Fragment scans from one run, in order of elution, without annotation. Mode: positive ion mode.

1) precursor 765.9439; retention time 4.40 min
218.1481 [6]
227.1325 [7]
229.1632 [5]
231.1143 [5]
263.1392 [7]
270.1395 [5]
318.1835 [5]
337.2515 [28]
352.1393 [6]
462.2643 [100]
463.2693 [36]
464.2730 [18]
465.2961 [8]
466.2673 [7]
480.2732 [72]
481.2751 [31]
482.2904 [5]
498.2807 [47]
499.2946 [17]
516.2940 [37]
518.2834 [5]
594.9951 [5]

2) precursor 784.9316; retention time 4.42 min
205.1167 [6]
337.2519 [10]
338.2519 [7]
462.1681 [5]
462.2604 [100]
463.2657 [39]
464.2613 [11]
480.2184 [5]
480.2753 [42]
481.2717 [12]
482.2685 [6]
498.2823 [34]
499.2851 [18]
502.2632 [5]
503.2507 [6]
516.2912 [31]
517.2875 [8]
521.2812 [7]
522.2595 [5]
538.2764 [70]
539.2812 [22]
540.2812 [14]

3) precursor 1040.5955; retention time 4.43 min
462.2607 [31]
463.2795 [6]
480.2356 [14]
480.2760 [34]
481.2804 [12]
482.2833 [6]
498.2864 [43]
499.2865 [20]
501.2874 [9]
516.2922 [38]
517.2958 [16]
518.2980 [9]
521.2990 [7]
533.3210 [24]
534.3276 [10]
538.2708 [12]
730.4730 [6]
1031.5863 [100]
1032.5885 [67]
1033.5907 [19]
1034.5979 [7]
1036.5660 [12]

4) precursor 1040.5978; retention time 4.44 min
337.2503 [15]
462.2661 [40]
463.2095 [8]
463.2599 [11]
480.2720 [54]
481.2699 [12]
482.2741 [12]
498.2209 [7]
498.2816 [69]
499.2823 [23]
516.2103 [8]
516.2953 [91]
517.2994 [25]
518.3024 [17]
519.2961 [12]
533.3234 [18]
538.2727 [11]
539.2786 [12]
1031.5775 [100]
1032.5879 [71]
1033.5758 [21]
1034.5918 [20]

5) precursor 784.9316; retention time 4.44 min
87.0987 [4]
229.1494 [5]
337.2468 [9]
413.2683 [5]
462.1807 [4]
462.2637 [76]
463.2676 [31]
464.2874 [6]
480.2752 [52]
481.2853 [12]
482.2769 [7]
498.2863 [47]
499.2975 [12]
500.2744 [4]
516.2938 [28]
517.3167 [4]
518.3019 [4]
520.2726 [4]
521.2758 [6]
538.2784 [100]
539.2771 [23]
540.2704 [6]

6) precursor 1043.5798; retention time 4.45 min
337.2485 [8]
462.2578 [44]
463.2655 [7]
480.2745 [24]
481.2771 [7]
482.2663 [7]
498.2823 [53]
499.2839 [19]
516.2460 [6]
516.2924 [64]
517.2957 [19]
518.2845 [6]
533.3181 [19]
534.3245 [11]
538.2791 [11]
539.2752 [6]
540.2858 [7]
1031.5811 [100]
1032.4835 [6]
1032.5782 [57]
1033.5776 [25]
1034.5820 [13]

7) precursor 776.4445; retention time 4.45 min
337.2473 [10]
338.2519 [3]
462.2624 [100]
463.2656 [29]
464.2630 [8]
480.2726 [65]
481.2759 [21]
482.2767 [6]
498.2828 [62]
499.2860 [17]
500.2848 [6]
516.2943 [33]
517.2985 [10]
518.2933 [3]

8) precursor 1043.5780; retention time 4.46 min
229.1460 [5]
462.2650 [40]
463.2595 [12]
480.2782 [44]
482.2697 [6]
498.2861 [59]
499.2927 [25]
500.2981 [12]
516.2989 [68]
517.2982 [15]
518.2976 [8]
520.2861 [5]
533.3244 [18]
534.3181 [8]
538.2762 [24]
1031.4619 [6]
1031.5859 [100]
1032.5911 [45]
1033.4741 [6]
1033.5956 [21]
1034.5925 [7]
1035.5970 [5]

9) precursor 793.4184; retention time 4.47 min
120.0839 [5]
183.1445 [6]
215.1356 [5]
312.1883 [5]
319.1862 [5]
428.2431 [4]
462.2634 [100]
463.2668 [33]
464.2603 [12]
480.2717 [44]
481.2784 [15]
482.2600 [5]
498.2140 [5]
498.2855 [34]
499.2949 [19]
500.2807 [5]
516.2930 [17]
533.1885 [4]
533.3240 [5]
538.2809 [13]
671.3904 [5]
791.4680 [5]

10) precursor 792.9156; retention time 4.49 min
173.0963 [5]
177.0928 [6]
302.1505 [4]
337.2076 [4]
337.2559 [12]
338.2500 [6]
462.2651 [100]
463.2694 [27]
464.2716 [18]
465.2516 [6]
477.1835 [5]
480.2742 [52]
481.2719 [20]
482.2868 [4]
483.2747 [7]
498.2841 [49]
499.2973 [15]
516.2911 [16]
517.2933 [7]
538.2731 [13]
539.2762 [6]
558.3997 [5]

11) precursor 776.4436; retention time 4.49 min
337.2497 [9]
462.2639 [100]
463.2671 [28]
464.2666 [9]
480.2741 [67]
481.2774 [22]
482.2764 [6]
498.2851 [61]
499.2888 [19]
500.2850 [7]
516.2957 [32]
517.2985 [10]
518.2984 [4]

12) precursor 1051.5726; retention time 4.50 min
337.2480 [8]
462.2621 [44]
463.2733 [12]
464.2624 [7]
465.2797 [6]
480.2750 [58]
481.2801 [16]
498.2045 [6]
498.2878 [43]
499.2850 [25]
500.2818 [10]
516.2909 [89]
517.2993 [18]
518.2939 [9]
533.3245 [54]
536.3342 [6]
538.2750 [25]
539.2885 [16]
1031.5780 [100]
1032.5886 [44]
1033.5844 [15]
1034.6019 [10]

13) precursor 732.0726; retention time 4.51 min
115.0844 [5]
213.0815 [6]
215.1073 [6]
227.0995 [6]
242.1853 [6]
244.1261 [100]
245.1342 [17]
257.1323 [5]
315.1658 [26]
328.1848 [5]
337.2545 [10]
354.1669 [6]
374.1735 [5]
443.2298 [8]
456.2586 [7]
462.2642 [44]
463.2699 [14]
480.2863 [9]
499.2889 [6]
586.2868 [9]
699.3586 [11]
730.4238 [7]

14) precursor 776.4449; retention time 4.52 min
337.2506 [11]
338.2515 [3]
462.2635 [100]
463.2674 [30]
464.2654 [10]
480.2745 [69]
481.2773 [20]
482.2735 [7]
498.2850 [63]
499.2888 [19]
500.2895 [6]
516.2954 [35]
517.3000 [11]
518.2992 [4]

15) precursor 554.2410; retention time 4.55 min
86.0891 [4]
120.0797 [10]
122.0997 [4]
143.1173 [4]
145.1093 [5]
155.0810 [5]
159.0992 [4]
163.9713 [4]
185.1121 [4]
197.1223 [4]
199.1707 [5]
213.1549 [6]
229.1486 [9]
289.1467 [4]
311.1766 [5]
407.2206 [6]
462.2623 [6]
500.1992 [5]
518.2227 [4]
536.2398 [20]
537.2397 [13]
554.2420 [100]

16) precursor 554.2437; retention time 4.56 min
84.0440 [4]
120.0832 [4]
123.0569 [4]
136.0805 [4]
138.1062 [4]
147.1106 [6]
183.1597 [4]
185.1627 [4]
208.0824 [5]
213.1516 [4]
223.1388 [4]
226.1084 [4]
227.1426 [6]
246.0777 [4]
326.1452 [5]
337.2529 [6]
395.2496 [6]
419.1802 [4]
503.2463 [4]
536.2372 [20]
537.2301 [8]
554.2433 [100]

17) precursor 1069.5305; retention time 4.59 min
337.2553 [11]
462.2641 [100]
463.2672 [36]
480.2756 [42]
481.2732 [8]
498.2825 [51]
499.2851 [9]
516.2931 [40]
517.2930 [12]
538.2703 [19]
540.2693 [8]
554.2361 [8]
901.1697 [8]
1031.5935 [21]
1032.5814 [8]
1033.5428 [12]
1034.5260 [10]
1051.4811 [14]
1051.5408 [8]
1052.4932 [9]
1052.5502 [9]
1054.5648 [10]

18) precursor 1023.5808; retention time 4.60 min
462.2670 [62]
463.2661 [22]
480.2700 [56]
481.2797 [21]
482.2952 [13]
498.2833 [100]
499.2828 [33]
500.2750 [25]
503.2897 [8]
506.3333 [10]
516.2957 [89]
517.2969 [21]
518.3054 [8]
519.2818 [8]
533.3180 [13]
538.2861 [16]
724.8004 [8]
1013.5530 [15]
1014.5818 [21]
1015.6022 [18]
1016.5699 [9]
1021.4894 [12]

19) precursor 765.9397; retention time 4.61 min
126.0208 [6]
158.0897 [4]
187.1065 [5]
243.1334 [4]
319.2362 [5]
337.2564 [10]
352.1511 [5]
421.1786 [4]
454.2521 [4]
462.2637 [100]
463.2681 [34]
464.2599 [16]
465.2654 [4]
480.2760 [72]
481.2762 [18]
482.2806 [7]
498.2842 [53]
499.2940 [20]
500.2930 [7]
501.2329 [4]
516.2911 [27]
517.3064 [8]

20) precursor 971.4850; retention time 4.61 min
126.0194 [8]
172.1068 [8]
199.1748 [7]
229.1549 [11]
263.1423 [10]
337.2449 [19]
338.2401 [7]
457.2570 [7]
462.2648 [100]
463.2295 [14]
463.2620 [28]
464.2787 [19]
480.2698 [46]
481.2777 [17]
498.2818 [22]
499.2914 [12]
516.2980 [13]
538.2820 [11]
562.2799 [28]
747.4178 [10]
950.9817 [8]
971.4776 [9]

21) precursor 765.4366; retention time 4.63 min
147.0773 [6]
199.1418 [6]
215.1424 [5]
229.1075 [5]
319.1295 [6]
337.2524 [8]
338.2504 [4]
352.1327 [5]
462.2616 [100]
463.2692 [31]
464.2701 [14]
480.2738 [65]
481.2758 [28]
482.2696 [4]
498.2862 [39]
499.2820 [11]
500.2723 [5]
506.2559 [4]
516.2927 [28]
517.2891 [9]
518.3024 [7]
538.2772 [6]

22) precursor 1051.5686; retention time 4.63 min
462.2590 [36]
463.2614 [25]
464.2538 [8]
480.2724 [55]
481.2671 [8]
498.2830 [58]
499.2810 [24]
500.2814 [8]
516.2908 [76]
517.2953 [33]
518.3041 [14]
533.3138 [64]
534.3192 [16]
535.3170 [11]
538.2740 [41]
539.2761 [9]
1031.5808 [100]
1032.5034 [9]
1032.5856 [66]
1033.5778 [33]
1034.5608 [8]
1034.6128 [11]

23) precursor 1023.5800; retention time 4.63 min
231.1736 [7]
462.2610 [56]
463.2646 [12]
464.2716 [12]
480.2717 [75]
481.2797 [33]
482.3022 [9]
498.2333 [12]
498.2846 [100]
499.2850 [32]
500.2925 [16]
516.2964 [92]
517.2918 [27]
518.2875 [12]
533.3262 [11]
539.2687 [9]
566.3890 [7]
1013.5797 [12]
1014.5748 [13]
1015.5950 [19]
1017.5853 [7]
1019.5907 [8]

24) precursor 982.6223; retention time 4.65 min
126.0229 [4]
147.0685 [3]
211.1443 [3]
243.1707 [3]
337.2542 [16]
338.2486 [7]
462.1963 [3]
462.2639 [100]
463.2670 [30]
464.2661 [11]
465.2630 [5]
480.2715 [59]
481.2750 [17]
482.2837 [8]
498.2851 [53]
499.2884 [14]
500.2892 [4]
501.2827 [3]
516.2985 [21]
517.2979 [5]
520.2764 [3]
538.2777 [7]

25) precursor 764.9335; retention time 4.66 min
120.0811 [6]
147.0813 [8]
183.1147 [7]
208.0695 [7]
217.1228 [9]
221.0885 [7]
229.1551 [8]
263.1410 [15]
337.2466 [12]
355.2402 [8]
462.2635 [100]
463.2604 [25]
464.2631 [11]
480.2710 [50]
481.2751 [23]
482.2739 [7]
498.2880 [42]
499.2869 [18]
500.2876 [9]
501.2863 [8]
516.3061 [17]
538.2698 [9]

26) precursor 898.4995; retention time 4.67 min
130.0639 [8]
171.1089 [10]
204.0845 [10]
217.1181 [9]
228.1324 [8]
229.1481 [15]
230.1145 [12]
337.2480 [27]
462.2665 [100]
463.2629 [23]
464.2602 [13]
480.2757 [47]
481.2803 [17]
482.2778 [10]
498.2164 [9]
498.2854 [38]
499.2806 [17]
516.2924 [13]
517.2973 [17]
533.3209 [14]
536.2372 [11]
538.2803 [14]

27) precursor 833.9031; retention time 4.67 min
187.1413 [59]
199.1866 [12]
201.1236 [12]
214.1145 [13]
215.1361 [92]
227.1693 [11]
249.1265 [13]
263.1317 [11]
328.2210 [74]
329.2290 [18]
337.2515 [33]
352.1574 [13]
441.3041 [51]
442.3115 [14]
462.2613 [100]
463.2665 [19]
480.2755 [29]
481.2824 [20]
498.2827 [12]
539.2822 [12]
572.3311 [23]
687.3635 [14]

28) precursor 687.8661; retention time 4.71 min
129.1006 [7]
136.0757 [8]
143.1207 [6]
159.1103 [5]
166.0569 [5]
185.1618 [5]
214.1163 [5]
215.1329 [13]
227.0974 [5]
228.1352 [7]
229.1533 [17]
233.1444 [6]
243.1285 [6]
263.1351 [100]
264.1395 [11]
337.2458 [6]
359.2379 [5]
366.1861 [6]
401.2152 [5]
417.2278 [5]
462.2679 [20]
480.2711 [8]

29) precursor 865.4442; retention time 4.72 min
120.0812 [18]
159.0886 [12]
181.0952 [17]
187.1436 [12]
199.1059 [14]
229.1544 [13]
256.1282 [12]
280.1613 [20]
295.1373 [22]
313.1533 [14]
337.2505 [15]
353.1799 [14]
419.1949 [15]
436.2178 [100]
437.2169 [13]
454.2291 [31]
462.2679 [59]
480.2778 [15]
535.2858 [75]
536.2880 [37]
553.2977 [15]
610.3167 [11]

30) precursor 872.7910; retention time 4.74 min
120.0810 [6]
121.0862 [2]
132.1005 [2]
185.0917 [6]
219.1323 [3]
229.1535 [3]
230.1536 [2]
298.1787 [3]
316.1857 [100]
317.1880 [14]
337.2419 [3]
462.2675 [12]
463.2582 [11]
464.2791 [3]
480.2782 [5]
481.2790 [3]
498.2834 [6]
679.3325 [2]
807.3842 [2]

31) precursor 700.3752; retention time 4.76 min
120.0838 [17]
136.0777 [44]
143.1185 [17]
159.0908 [50]
171.1124 [31]
173.1259 [21]
187.0880 [24]
199.1764 [18]
219.1130 [16]
221.1294 [18]
229.1527 [100]
231.1704 [18]
242.1150 [23]
286.1560 [79]
287.1613 [21]
355.1975 [30]
415.2383 [56]
416.2335 [25]
462.2675 [19]
463.2694 [17]
472.2346 [50]
700.3723 [40]

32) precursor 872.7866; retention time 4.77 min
120.0762 [5]
158.1014 [4]
185.0913 [4]
229.1515 [10]
242.1452 [4]
258.1462 [4]
280.1704 [4]
299.1479 [4]
316.1835 [100]
317.1850 [14]
337.2511 [5]
369.1758 [5]
429.2000 [5]
462.2671 [30]
463.2549 [13]
464.2679 [5]
480.2790 [18]
481.2757 [5]
498.2790 [7]
502.2718 [4]
520.2543 [5]
624.3121 [6]

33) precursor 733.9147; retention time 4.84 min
86.0958 [3]
120.0809 [3]
159.0954 [2]
211.1418 [2]
215.1399 [100]
216.1450 [12]
217.1368 [7]
229.1188 [4]
229.1476 [3]
263.1329 [5]
272.1271 [13]
310.2119 [6]
328.2247 [14]
329.2258 [4]
385.2032 [3]
395.3036 [3]
423.2944 [3]
462.2592 [4]
520.3101 [2]
630.2852 [2]
637.4626 [4]
644.0152 [4]

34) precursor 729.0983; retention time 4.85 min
86.0950 [23]
120.0792 [23]
159.0876 [12]
173.1277 [11]
189.1214 [15]
200.1384 [12]
201.1248 [11]
205.0981 [13]
215.1367 [100]
229.1537 [15]
230.1096 [15]
263.1408 [12]
265.1408 [12]
352.1615 [12]
395.2791 [10]
433.2438 [13]
462.2656 [19]
502.2969 [19]
520.3071 [17]
548.2559 [11]
594.2818 [10]
595.2897 [11]

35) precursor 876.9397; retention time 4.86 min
161.0904 [29]
214.1183 [21]
260.1585 [44]
285.1545 [75]
317.1802 [25]
330.1327 [32]
356.1948 [36]
374.1996 [96]
401.1653 [88]
402.1721 [29]
445.2393 [100]
446.2489 [21]
462.2597 [26]
500.2349 [72]
501.2306 [26]
502.2917 [26]
520.3213 [31]
587.2668 [33]
716.3210 [36]
747.3679 [33]
747.8634 [31]
796.8936 [54]

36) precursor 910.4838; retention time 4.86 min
86.0945 [5]
120.0797 [8]
201.1207 [6]
245.1810 [17]
280.1593 [9]
298.1703 [7]
337.2484 [5]
429.2673 [100]
430.2702 [20]
445.2401 [10]
462.2679 [11]
500.2289 [5]
502.2938 [10]
516.2813 [7]
520.3112 [19]
521.2999 [7]
538.3224 [5]
576.3412 [7]
578.3078 [8]
815.5062 [6]
860.7753 [6]
910.4843 [7]

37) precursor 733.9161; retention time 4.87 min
86.0947 [11]
104.0544 [8]
120.0785 [7]
136.0755 [7]
160.0945 [9]
201.1258 [7]
215.1379 [100]
216.1427 [15]
229.1018 [9]
229.1528 [18]
246.0937 [7]
263.1388 [13]
279.1665 [7]
328.2223 [7]
376.1671 [13]
423.2872 [7]
462.2662 [12]
504.3038 [7]
507.2037 [9]
507.2627 [20]
508.2549 [11]
732.3796 [7]

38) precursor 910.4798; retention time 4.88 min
120.0781 [5]
167.0839 [8]
185.0900 [8]
245.1864 [15]
270.1813 [4]
280.1600 [7]
298.1808 [11]
427.2265 [9]
429.2682 [100]
430.2708 [31]
462.2567 [5]
480.2778 [5]
504.3130 [6]
522.3209 [17]
523.3283 [7]
576.3380 [23]
577.3437 [5]
580.3264 [9]
792.4125 [5]
848.4363 [5]
860.7811 [6]
910.4908 [6]

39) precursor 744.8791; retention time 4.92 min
129.0998 [13]
130.0487 [28]
147.0737 [91]
148.0744 [9]
185.1629 [24]
187.1449 [8]
213.1589 [12]
229.0989 [12]
243.1342 [14]
244.1288 [8]
260.1595 [91]
261.1631 [11]
328.1808 [8]
342.1854 [14]
391.1890 [9]
443.2388 [8]
462.2641 [9]
488.2499 [100]
489.2579 [40]
490.2532 [16]
522.3278 [8]
744.8818 [13]

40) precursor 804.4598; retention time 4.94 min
102.0552 [11]
169.1319 [19]
183.1152 [8]
187.1409 [9]
197.1259 [20]
198.1331 [9]
217.1184 [9]
229.1186 [9]
229.1531 [20]
232.1316 [12]
272.1581 [100]
273.1661 [17]
303.1680 [11]
330.1276 [11]
337.2541 [18]
401.1647 [28]
402.1692 [15]
462.2637 [24]
463.2639 [9]
480.2755 [12]
481.2607 [8]
500.2337 [19]

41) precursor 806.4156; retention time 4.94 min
120.0867 [14]
133.0636 [7]
173.0930 [13]
175.1056 [8]
197.1225 [15]
198.1313 [8]
215.1410 [9]
232.1233 [10]
272.1580 [100]
273.1643 [22]
303.1659 [10]
307.1820 [7]
330.1310 [13]
337.2625 [9]
401.1626 [19]
416.2505 [7]
431.2654 [9]
462.2692 [14]
464.2865 [18]
465.2712 [8]
500.2329 [16]
655.3294 [7]

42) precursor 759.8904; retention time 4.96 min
169.0592 [5]
186.0868 [9]
274.1039 [5]
300.1566 [7]
317.1802 [12]
462.2714 [15]
463.2733 [8]
464.2800 [100]
465.2847 [33]
466.2799 [10]
480.2762 [11]
481.2653 [5]
482.2902 [48]
483.2941 [13]
498.2847 [9]
500.2982 [7]
504.2654 [10]
505.2680 [6]
516.3026 [6]
517.3115 [6]
522.2845 [37]
523.2892 [7]

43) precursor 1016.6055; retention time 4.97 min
462.2682 [6]
463.2732 [5]
464.2821 [87]
465.2825 [29]
466.2790 [9]
480.2802 [19]
481.2770 [7]
482.2919 [100]
483.2968 [20]
484.2856 [10]
498.2926 [24]
499.2940 [11]
500.3023 [60]
501.2998 [9]
516.3007 [22]
517.3291 [36]
518.3289 [15]
522.2875 [19]
999.5939 [39]
1000.6022 [21]
1001.5894 [9]
1016.6064 [12]

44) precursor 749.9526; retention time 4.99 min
464.2836 [100]
465.2871 [31]
466.2862 [9]
467.2890 [3]
482.2954 [35]
483.2980 [10]
484.2941 [3]
500.3073 [7]
501.3118 [3]

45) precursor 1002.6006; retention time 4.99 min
464.2816 [100]
465.2848 [33]
466.2831 [9]
482.2921 [36]
483.2961 [12]
484.2922 [3]
500.3029 [9]
501.3067 [3]
999.6021 [4]
1000.6027 [2]

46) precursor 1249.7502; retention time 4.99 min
464.2866 [53]
465.2878 [18]
466.2909 [6]
482.2938 [39]
483.2913 [12]
500.2977 [38]
501.2769 [7]
501.3089 [8]
503.3203 [6]
981.6194 [8]
997.5646 [11]
999.6059 [100]
1000.5999 [54]
1001.5958 [44]
1002.6254 [7]
1003.6212 [7]
1048.0939 [6]
1121.8668 [6]
1125.6641 [11]
1147.7260 [6]
1168.1105 [7]
1205.7582 [5]

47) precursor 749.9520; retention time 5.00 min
339.2604 [2]
464.2795 [100]
465.2841 [27]
466.2854 [10]
482.2911 [30]
483.2970 [9]
484.2988 [4]
500.3020 [8]
501.3063 [3]

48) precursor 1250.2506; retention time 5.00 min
229.1305 [5]
464.2818 [25]
465.2898 [15]
466.2936 [10]
482.2903 [34]
483.2959 [9]
484.2874 [6]
500.3005 [26]
501.3088 [9]
517.3312 [7]
518.3362 [9]
520.2810 [5]
522.2831 [11]
982.5701 [6]
999.4745 [6]
999.5920 [100]
1000.5949 [74]
1001.6002 [45]
1002.6097 [14]
1125.3903 [6]
1126.1580 [5]
1246.2520 [5]

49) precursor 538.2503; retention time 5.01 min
110.0698 [11]
120.0785 [8]
148.0025 [27]
156.1236 [6]
157.0985 [6]
157.1328 [6]
173.1316 [10]
197.1649 [6]
199.1599 [6]
200.1334 [6]
209.1426 [7]
239.1057 [6]
313.1447 [7]
342.0438 [6]
421.2103 [6]
502.2212 [13]
520.1563 [6]
520.2372 [38]
521.2397 [11]
522.2204 [9]
529.2586 [11]
538.2516 [100]

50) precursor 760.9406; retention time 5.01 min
208.0650 [5]
299.1386 [10]
462.2684 [10]
464.2800 [100]
465.2866 [41]
466.2887 [13]
475.1584 [13]
476.1559 [4]
480.2814 [5]
482.2910 [28]
483.2980 [18]
484.2886 [4]
486.2607 [7]
498.2983 [7]
501.3195 [4]
504.2757 [10]
505.2775 [5]
516.2968 [4]
517.2969 [4]
522.2825 [48]
523.2908 [20]
524.2701 [4]

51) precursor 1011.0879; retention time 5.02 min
462.2735 [10]
464.2790 [100]
465.2838 [31]
466.2773 [9]
480.2779 [6]
482.2919 [64]
483.2923 [16]
484.2820 [7]
498.2794 [10]
499.2919 [7]
500.3009 [37]
501.3063 [18]
516.2968 [17]
517.3229 [15]
518.3170 [6]
522.2837 [37]
523.2998 [5]
524.2994 [6]
999.6003 [21]
1000.6052 [21]
1001.6091 [8]
1002.5840 [8]

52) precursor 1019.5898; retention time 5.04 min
462.2676 [7]
464.2823 [100]
465.2883 [20]
466.2822 [7]
480.2810 [11]
481.2750 [8]
482.2932 [62]
483.2994 [20]
498.2881 [31]
499.2831 [9]
500.3020 [60]
501.3048 [10]
502.3029 [7]
516.3029 [28]
517.3244 [25]
522.2871 [62]
523.2829 [17]
999.6023 [34]
1000.5972 [21]
1001.5917 [8]
1015.5882 [11]
1016.6003 [11]

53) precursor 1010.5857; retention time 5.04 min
263.1111 [8]
263.1371 [8]
408.1658 [8]
462.2548 [9]
464.2802 [100]
465.2814 [23]
466.2767 [11]
480.2777 [19]
482.2875 [67]
483.2928 [30]
484.2955 [15]
494.2830 [7]
496.2950 [9]
498.2853 [29]
500.2853 [31]
516.2901 [18]
518.2983 [9]
522.2852 [17]
523.2842 [20]
997.0455 [7]
999.6060 [19]
1000.6064 [10]

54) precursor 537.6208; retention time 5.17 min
86.0966 [11]
129.0681 [5]
129.1017 [11]
136.0759 [14]
148.0031 [7]
175.1189 [10]
183.1105 [9]
184.1142 [5]
201.1229 [100]
202.1247 [9]
217.0794 [7]
229.1204 [12]
249.1540 [6]
279.0907 [5]
380.1425 [16]
392.1824 [5]
405.2064 [7]
484.2515 [7]
502.2584 [5]
504.3094 [5]
518.2853 [13]
520.2668 [5]

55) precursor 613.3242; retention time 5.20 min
84.0784 [11]
86.0989 [14]
110.0670 [11]
120.0779 [15]
129.1033 [29]
136.0760 [11]
159.0928 [22]
173.1277 [100]
174.1290 [37]
189.0880 [12]
201.1230 [92]
202.1266 [15]
207.1158 [10]
217.0815 [35]
229.1183 [46]
249.1599 [11]
330.1662 [12]
372.1576 [10]
380.1418 [17]
399.1929 [13]
426.2207 [10]
493.2320 [11]

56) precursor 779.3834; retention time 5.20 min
120.0813 [26]
129.1042 [6]
131.0809 [34]
136.0781 [14]
147.0766 [6]
159.0769 [100]
160.0794 [7]
161.0883 [7]
175.0717 [7]
187.1094 [8]
189.0899 [7]
228.0986 [32]
249.1218 [7]
251.1036 [10]
301.1494 [6]
313.1523 [8]
329.1422 [13]
380.1357 [7]
442.2319 [6]
460.2401 [8]
750.4481 [6]
752.3887 [8]

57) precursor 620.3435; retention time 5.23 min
129.1033 [8]
199.1861 [4]
204.9718 [5]
229.0916 [6]
289.9422 [5]
291.9304 [6]
329.9547 [5]
331.9485 [8]
351.9567 [5]
353.9498 [6]
393.9688 [23]
395.9670 [7]
413.9754 [13]
415.9716 [20]
455.9878 [14]
457.9831 [7]
475.9923 [27]
477.9901 [41]
478.9884 [5]
540.0026 [100]
541.0118 [12]
558.0134 [33]

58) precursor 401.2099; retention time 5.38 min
97.0100 [6]
100.0608 [4]
106.0637 [6]
107.0870 [7]
116.0168 [7]
121.1019 [4]
135.0862 [6]
139.0209 [7]
206.1893 [5]
220.2097 [8]
222.1435 [6]
222.1842 [100]
223.1876 [21]
239.1433 [6]
240.1584 [4]
246.1843 [5]
262.1783 [26]
263.1589 [5]
280.1709 [22]
298.1720 [7]
308.1617 [5]
315.1697 [6]

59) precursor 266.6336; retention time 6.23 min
86.0947 [10]
98.9792 [6]
104.1035 [25]
105.1083 [9]
112.0125 [5]
112.9880 [15]
118.9191 [11]
124.9979 [18]
130.9976 [27]
136.9306 [14]
149.0089 [10]
154.9384 [7]
162.9404 [14]
176.9644 [6]
180.9538 [6]
184.0690 [100]
190.9545 [6]
198.9670 [19]
210.9610 [9]
216.9765 [20]
217.9823 [7]
228.9737 [13]

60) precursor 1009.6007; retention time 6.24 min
104.1049 [20]
184.0687 [5]
457.2231 [9]
458.2337 [3]
476.3055 [2]
494.3156 [55]
495.3144 [16]
508.3340 [3]
516.2963 [100]
517.2984 [27]
518.3130 [23]
519.3163 [6]
597.4172 [3]
1009.6019 [21]

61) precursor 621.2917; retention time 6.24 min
91.0520 [11]
133.1008 [18]
145.0976 [19]
155.0072 [19]
157.0970 [14]
173.0167 [20]
185.1232 [13]
189.1630 [16]
261.0256 [12]
269.2210 [18]
283.0096 [12]
361.2625 [47]
362.2667 [19]
393.9676 [26]
413.9691 [21]
415.9700 [11]
455.9755 [16]
475.9849 [34]
477.9747 [42]
539.9955 [100]
540.9978 [14]
558.0094 [30]

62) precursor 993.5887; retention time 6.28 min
104.1075 [27]
120.0822 [5]
129.1014 [6]
184.0713 [6]
337.2733 [42]
338.2752 [14]
390.1229 [3]
440.2278 [4]
457.2355 [11]
458.2315 [5]
478.2932 [19]
479.2925 [7]
494.3222 [49]
495.3348 [12]
496.3331 [10]
500.2782 [5]
516.2000 [3]
516.3046 [100]
517.3109 [36]
518.3315 [21]
519.3276 [5]
988.6429 [3]

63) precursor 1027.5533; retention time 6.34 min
131.0786 [6]
133.0587 [6]
184.0692 [100]
185.0669 [6]
244.0941 [7]
337.2678 [8]
361.2622 [13]
362.2650 [9]
385.2680 [19]
386.2719 [10]
478.2697 [8]
483.2413 [6]
494.2900 [6]
502.2807 [13]
516.2985 [6]
520.3257 [53]
521.3250 [34]
522.3367 [12]
526.2846 [6]
542.3053 [38]
543.3112 [16]
570.2709 [7]

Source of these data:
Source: Mus musculus
MS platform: maXis
Run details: material: duodenum; method: C18 reverse phase, ESI positive, maXis Impact HD; extract: methanol-water (7:3); background: antibiotic treated (ampicillin, vancomycin, neomycin, metronidazole); health: healthy; treatment: vehicle gavage
Dataset: Antibiotic Mice All Tissue
Keywords: Antibiotics, Bile Acids, Mice tissue
